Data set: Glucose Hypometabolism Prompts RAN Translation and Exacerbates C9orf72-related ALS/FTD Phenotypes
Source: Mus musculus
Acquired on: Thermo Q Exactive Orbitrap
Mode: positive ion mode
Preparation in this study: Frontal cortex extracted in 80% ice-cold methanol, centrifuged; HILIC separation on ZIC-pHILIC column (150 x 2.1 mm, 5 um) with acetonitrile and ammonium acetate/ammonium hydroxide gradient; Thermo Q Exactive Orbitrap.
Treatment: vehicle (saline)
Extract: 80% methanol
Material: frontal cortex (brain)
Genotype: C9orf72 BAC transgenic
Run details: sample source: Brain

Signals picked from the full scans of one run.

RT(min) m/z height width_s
7.12 310.044 3.4e4 18
7.12 401.113 3.1e4 9
7.12 603.112 2.9e4 8
7.14 174.123 1.6e5 12
7.14 134.106 6.9e4 12
7.14 206.991 6.8e4 81
7.14 162.148 5.8e4 14
7.14 132.108 5.6e4 9
7.14 324.090 4.6e4 11
7.14 239.138 3.6e4 10
7.14 127.061 3.3e4 19
7.14 346.072 3.0e4 7
7.14 131.089 3.0e4 16
7.14 230.230 2.8e4 62
7.14 235.080 2.7e4 11
7.14 72.766 2.6e4 18
7.16 171.027 1.3e5 13
7.16 132.107 1.1e5 9
7.16 132.097 9.5e4 11
7.16 196.080 6.4e4 9
7.16 354.077 6.2e4 11
7.16 87.100 5.4e4 14
7.16 146.092 4.5e4 10
7.16 247.096 3.8e4 84
7.16 252.108 3.7e4 9
7.16 132.110 3.6e4 6
7.16 401.151 3.6e4 8
7.16 264.081 3.3e4 10
7.16 536.182 3.2e4 20
7.16 273.191 3.0e4 10
7.16 314.054 2.8e4 6
7.16 136.021 2.8e4 71
7.16 138.066 2.7e4 74
7.16 232.169 2.5e4 61
7.16 370.171 2.4e4 6
7.18 203.102 9.6e4 11
7.18 132.106 9.1e4 12
7.18 90.066 5.2e4 6
7.18 207.158 5.1e4 60
7.18 156.050 4.3e4 9
